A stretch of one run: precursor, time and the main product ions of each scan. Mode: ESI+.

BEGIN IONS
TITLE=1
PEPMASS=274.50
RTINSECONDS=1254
149.022 100
150.025 13
205.083 7
254.245 5
270.275 4
END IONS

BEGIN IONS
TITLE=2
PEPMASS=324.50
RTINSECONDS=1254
57.069 25
69.068 37
81.069 26
91.053 32
98.981 26
111.115 54
119.085 31
133.098 40
147.078 56
149.022 28
151.096 42
174.989 27
197.924 27
199.169 63
201.148 28
237.219 31
243.210 28
253.213 28
257.223 26
267.208 40
281.243 39
285.220 49
293.236 39
295.248 27
301.139 33
304.299 65
305.300 26
307.246 37
309.230 31
310.240 25
311.249 33
312.334 30
314.331 25
317.245 100
318.241 29
319.281 62
END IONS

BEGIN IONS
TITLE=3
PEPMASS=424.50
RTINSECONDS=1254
129.016 33
133.096 32
185.079 52
259.152 30
277.212 35
279.229 27
291.231 27
315.258 41
333.273 48
347.294 31
357.274 91
358.278 25
359.289 68
371.293 29
375.287 88
376.296 32
377.302 68
383.291 35
387.319 66
389.330 93
390.331 23
391.332 40
393.300 47
395.317 39
401.309 46
403.340 80
405.338 64
407.329 33
411.322 35
413.314 100
414.311 47
415.280 59
415.343 75
417.315 53
419.311 59
421.341 44
END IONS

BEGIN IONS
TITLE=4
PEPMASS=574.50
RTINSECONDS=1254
279.230 25
499.377 22
515.368 29
517.383 44
518.387 15
519.400 32
521.416 24
533.383 23
535.396 40
536.396 20
537.409 25
550.361 27
550.629 31
551.317 19
551.376 34
553.329 19
553.408 30
554.416 20
555.357 65
556.353 30
557.366 100
558.372 41
559.393 60
559.467 34
560.414 52
561.339 25
561.407 33
561.481 29
562.416 20
563.334 17
563.430 17
567.278 19
569.304 27
570.439 16
571.338 95
572.339 39
END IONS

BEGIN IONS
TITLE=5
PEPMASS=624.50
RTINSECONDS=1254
221.081 17
279.228 21
281.243 22
317.265 20
355.067 66
356.065 21
587.441 17
589.438 24
591.456 24
601.397 35
602.409 17
603.415 32
604.382 27
605.419 57
606.433 23
607.236 16
607.435 57
608.452 19
609.302 17
609.463 33
610.176 91
610.431 19
611.181 55
611.319 34
611.408 16
612.178 40
613.177 20
614.462 19
615.431 64
616.396 29
617.392 48
617.455 28
618.442 38
619.482 100
620.483 45
621.408 40
END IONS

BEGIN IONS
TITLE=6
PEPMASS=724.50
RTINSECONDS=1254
184.071 81
185.076 13
664.468 4
680.441 12
681.442 5
701.555 100
702.559 64
703.558 23
704.561 4
711.475 5
713.500 5
END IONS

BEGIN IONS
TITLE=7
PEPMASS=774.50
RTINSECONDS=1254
184.072 35
185.075 8
737.453 5
758.567 100
759.568 62
760.579 42
761.584 16
762.583 6
766.574 6
767.499 9
770.520 4
END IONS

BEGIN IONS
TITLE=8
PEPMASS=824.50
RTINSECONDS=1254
184.072 61
739.516 9
758.576 6
761.441 7
763.466 14
764.461 5
785.472 5
800.526 14
801.553 5
801.611 6
802.573 10
803.568 10
804.538 20
805.535 18
806.569 58
807.567 36
808.585 79
809.586 36
810.598 100
811.607 69
812.526 12
812.602 14
812.671 8
813.538 17
813.659 6
814.560 10
815.547 14
816.579 9
817.602 7
818.530 5
818.598 10
819.612 6
820.531 49
821.533 29
822.538 63
END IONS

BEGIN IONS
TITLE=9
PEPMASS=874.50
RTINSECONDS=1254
184.072 15
477.308 11
489.349 13
503.295 14
599.515 11
605.531 9
739.513 18
740.513 14
792.498 10
797.538 10
798.544 10
850.531 9
850.600 17
851.441 9
851.559 15
852.537 11
852.592 13
853.537 23
854.528 27
855.548 100
856.547 68
857.552 20
858.563 22
859.560 24
860.550 19
861.510 19
863.478 13
864.505 15
864.624 13
865.624 10
867.563 13
869.514 9
870.453 10
870.528 18
871.539 16
872.548 20
END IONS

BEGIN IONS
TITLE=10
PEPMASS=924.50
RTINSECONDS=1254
467.377 25
475.338 33
477.297 23
481.312 31
489.353 100
490.367 31
505.336 28
525.300 46
527.304 31
529.294 24
530.319 27
541.282 34
739.508 43
796.529 30
797.535 26
901.530 46
905.456 37
906.269 49
907.398 27
907.556 26
908.595 37
909.242 31
909.566 25
910.605 24
913.576 26
914.552 26
915.575 34
918.603 32
919.600 31
920.477 24
921.486 45
922.014 31
922.678 44
END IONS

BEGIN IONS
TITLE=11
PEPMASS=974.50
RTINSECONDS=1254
487.333 55
489.351 83
491.317 33
499.272 31
503.313 60
504.315 50
505.326 100
511.341 36
513.344 51
515.304 30
517.288 32
525.282 62
527.311 65
528.306 36
529.311 43
531.349 41
533.376 29
541.275 47
543.277 52
545.313 51
567.281 44
739.516 39
952.576 43
957.561 31
962.604 39
965.634 45
965.708 29
967.518 29
967.613 42
967.666 32
969.644 40
970.648 32
END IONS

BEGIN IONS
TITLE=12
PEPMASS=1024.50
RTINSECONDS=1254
489.347 56
505.323 79
507.332 65
513.358 50
523.329 59
527.304 68
529.327 73
531.344 78
533.330 52
535.310 70
541.260 76
543.281 100
545.308 63
547.335 68
549.342 46
551.306 52
553.323 49
555.359 59
557.360 68
561.296 48
567.276 63
571.327 77
572.336 54
573.353 78
575.378 57
577.388 48
1006.664 56
1007.639 66
1011.608 88
1012.704 74
1015.895 56
1016.656 88
1017.450 56
1017.651 96
1019.671 82
1021.560 66
END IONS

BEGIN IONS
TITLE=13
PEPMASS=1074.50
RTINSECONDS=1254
525.282 45
543.279 45
561.296 36
567.291 60
571.333 47
597.348 61
599.385 49
605.246 39
609.294 85
613.348 54
629.324 38
798.521 36
1049.347 40
1051.652 40
1051.740 37
1052.765 37
1053.654 37
1055.613 37
1057.508 35
1057.651 35
1057.713 45
1059.537 49
1061.171 37
1061.603 51
1061.710 100
1062.696 63
1063.661 53
1064.702 63
1065.696 45
1066.714 35
1067.579 37
1067.644 37
1069.694 43
1070.610 37
1072.645 43
END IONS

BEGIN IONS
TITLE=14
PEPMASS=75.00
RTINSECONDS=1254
53.002 12
59.048 100
60.052 7
61.028 7
69.044 10
END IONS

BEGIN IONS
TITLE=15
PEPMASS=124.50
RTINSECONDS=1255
55.057 9
56.051 10
57.071 9
58.066 33
59.050 100
59.072 12
60.051 9
65.039 55
70.065 22
72.082 16
73.065 30
77.039 21
79.052 13
80.050 9
81.069 9
86.066 12
89.062 8
91.056 22
93.035 12
93.060 21
103.058 7
105.074 10
106.066 9
107.076 22
108.084 26
109.013 8
109.074 7
114.067 7
114.092 11
117.082 10
118.088 92
119.086 15
120.084 21
121.027 34
121.089 15
122.097 28
END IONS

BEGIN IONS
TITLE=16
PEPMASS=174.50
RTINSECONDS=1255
55.055 9
57.070 10
65.039 9
67.055 11
69.069 8
73.064 11
81.070 14
91.055 14
93.063 18
95.089 8
102.093 15
105.072 13
107.048 11
107.084 13
117.069 12
119.082 9
121.031 7
121.100 10
133.065 11
133.098 10
135.045 15
135.114 18
149.021 49
157.087 11
158.097 17
158.154 100
159.071 10
159.157 10
162.121 13
163.040 10
163.117 7
164.042 9
164.136 8
170.096 17
171.144 13
172.111 9
END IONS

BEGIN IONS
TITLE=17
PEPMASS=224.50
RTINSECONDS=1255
55.054 14
67.054 16
69.070 17
79.055 19
81.070 23
91.054 27
93.070 36
95.083 15
105.070 19
107.085 22
109.100 14
117.070 13
119.083 24
121.102 29
129.067 23
131.083 22
133.102 18
135.078 23
135.117 19
143.084 19
145.100 15
147.116 18
149.023 100
149.095 18
155.070 17
159.064 22
163.150 38
177.052 16
201.140 20
205.157 99
207.171 23
208.167 13
217.107 17
219.175 17
220.181 33
222.121 17
END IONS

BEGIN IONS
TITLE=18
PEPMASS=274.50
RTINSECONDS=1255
149.023 100
150.025 16
205.085 7
254.247 6
256.300 4
270.280 5
END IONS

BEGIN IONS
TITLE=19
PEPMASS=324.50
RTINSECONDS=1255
57.070 36
69.070 49
71.086 30
91.054 28
95.086 32
111.117 59
119.086 28
133.098 51
145.101 30
147.083 51
149.025 30
151.098 54
165.076 26
187.117 34
197.929 39
199.174 48
201.155 52
241.199 27
249.184 26
253.220 43
267.212 49
277.215 29
285.225 50
295.270 35
303.171 27
304.303 92
305.239 65
307.258 26
309.226 44
315.264 38
317.123 41
317.253 100
318.270 43
319.134 28
319.282 91
320.294 41
END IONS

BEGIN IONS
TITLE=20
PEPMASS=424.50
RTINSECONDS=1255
129.015 23
133.097 23
185.080 35
185.118 21
259.157 19
277.216 24
279.227 19
291.228 23
315.254 27
333.278 33
347.291 25
357.280 62
358.281 20
359.296 57
375.291 65
377.307 65
383.300 29
385.310 21
387.317 49
389.335 57
390.333 19
391.334 32
393.303 34
401.309 42
403.346 47
405.329 42
407.340 24
409.315 21
411.323 29
413.311 100
414.306 46
415.297 40
415.353 34
417.303 31
419.315 44
421.338 28
END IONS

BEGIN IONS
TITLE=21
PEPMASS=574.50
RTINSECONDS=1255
279.232 25
499.379 21
515.379 22
517.391 27
519.409 19
521.412 25
533.387 25
535.398 32
537.414 22
550.371 18
550.629 30
551.311 16
551.367 35
552.379 17
553.402 30
554.405 16
555.365 52
556.373 18
557.373 100
558.377 36
559.395 67
559.464 32
560.401 30
561.331 18
561.409 33
561.490 17
562.350 18
563.329 19
563.418 29
564.363 17
565.359 16
567.286 30
569.307 23
570.448 19
571.341 78
572.346 35
END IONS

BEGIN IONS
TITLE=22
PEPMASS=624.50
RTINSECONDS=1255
221.083 24
355.070 53
356.069 29
587.435 26
589.451 24
591.460 21
600.455 27
601.398 36
603.407 52
604.393 31
605.437 69
606.453 29
607.266 23
607.453 53
609.380 21
609.459 40
610.189 100
610.440 32
611.185 78
612.179 44
612.446 20
613.175 28
613.322 29
613.429 36
614.484 37
615.392 32
615.443 36
616.422 52
617.371 58
617.455 46
618.392 23
618.454 36
619.394 44
619.488 99
620.466 55
621.412 66
END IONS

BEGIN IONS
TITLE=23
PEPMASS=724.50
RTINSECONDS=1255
184.072 83
185.076 13
680.443 8
681.451 4
701.557 100
702.561 64
703.563 22
704.568 7
END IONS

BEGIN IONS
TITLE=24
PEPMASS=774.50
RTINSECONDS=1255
184.072 37
185.076 5
737.451 8
758.569 100
759.574 61
760.582 44
761.589 17
762.588 5
766.568 6
767.494 8
768.583 4
770.508 5
END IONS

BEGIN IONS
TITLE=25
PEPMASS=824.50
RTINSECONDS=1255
184.074 74
185.075 7
739.511 6
758.568 7
761.450 8
763.459 14
764.456 5
787.473 6
800.557 15
801.559 10
803.551 7
804.543 30
805.548 21
806.565 65
807.563 40
808.585 97
809.584 50
810.599 100
811.521 31
811.600 65
812.524 19
812.627 28
813.515 14
813.586 9
814.544 15
815.427 5
815.550 16
816.560 18
817.569 8
818.597 16
819.585 7
820.522 59
820.635 6
821.532 32
822.538 79
END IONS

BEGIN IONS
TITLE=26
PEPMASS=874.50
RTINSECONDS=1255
184.071 20
503.315 26
599.501 27
603.523 26
739.504 56
796.528 60
797.544 31
798.542 60
799.472 18
850.564 50
851.553 27
852.521 21
852.590 21
853.522 25
854.518 34
855.534 100
856.554 66
857.563 50
858.563 39
859.529 44
860.586 21
860.682 18
863.549 31
863.612 18
864.516 18
865.567 20
866.500 24
869.527 25
870.455 22
870.574 22
871.530 32
871.592 20
872.561 32
END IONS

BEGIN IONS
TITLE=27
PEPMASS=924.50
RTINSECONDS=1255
453.350 29
465.356 30
471.314 37
473.330 31
475.334 46
479.326 31
487.338 68
489.352 100
490.355 39
491.320 54
503.306 43
505.329 41
507.332 31
511.338 25
513.343 39
517.264 29
525.298 22
529.324 39
531.315 23
541.253 26
543.279 29
739.515 27
796.521 34
900.578 24
901.597 24
903.560 29
904.556 30
906.274 25
906.599 39
908.637 30
910.566 41
911.542 24
920.533 36
920.626 32
921.630 24
922.014 29
END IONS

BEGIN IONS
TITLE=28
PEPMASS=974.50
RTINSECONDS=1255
475.340 28
487.337 20
489.349 100
490.359 18
491.322 35
501.301 30
503.313 45
505.330 78
506.339 20
507.346 32
508.390 22
509.273 19
513.352 32
523.331 24
525.298 31
525.367 20
527.314 52
529.327 59
531.360 35
533.375 27
543.295 23
567.284 19
952.672 21
953.631 20
954.637 26
957.411 18
957.644 22
960.639 18
962.862 19
963.480 19
964.706 31
965.619 23
965.707 27
966.666 28
967.660 29
972.652 22
END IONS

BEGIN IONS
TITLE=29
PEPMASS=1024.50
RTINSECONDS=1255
489.353 59
503.322 49
505.338 53
507.359 62
513.355 60
523.339 42
527.304 59
529.326 73
531.357 62
533.381 48
535.387 51
541.278 100
543.286 76
545.312 91
547.347 47
549.363 62
551.318 67
553.348 60
557.366 52
559.402 51
563.302 55
565.272 47
567.295 69
569.306 54
573.365 93
575.385 71
577.385 43
796.525 44
1001.682 42
1004.669 42
1006.631 43
1008.675 48
1009.605 43
1013.639 58
1015.661 77
1021.698 54
END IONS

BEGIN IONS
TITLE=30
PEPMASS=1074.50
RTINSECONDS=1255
527.324 38
543.282 52
551.323 59
567.285 71
573.347 69
585.312 54
587.327 44
605.256 34
739.530 39
796.548 60
1051.618 55
1052.620 100
1053.625 39
1054.596 72
1054.758 48
1055.626 54
1057.653 33
1058.653 47
1059.578 63
1059.669 35
1061.189 39
1061.709 50
1064.517 54
1064.637 44
1065.564 39
1065.660 35
1067.611 59
1067.749 41
1068.760 41
1069.607 69
1070.578 43
1071.552 43
1072.623 54
1072.797 37
1074.494 34
END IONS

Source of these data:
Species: Homo sapiens
Mass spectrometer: TripleTOF 5600+
This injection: clinical group: NASH without carcinoma; method: SWATH positive mode; material: serum
Data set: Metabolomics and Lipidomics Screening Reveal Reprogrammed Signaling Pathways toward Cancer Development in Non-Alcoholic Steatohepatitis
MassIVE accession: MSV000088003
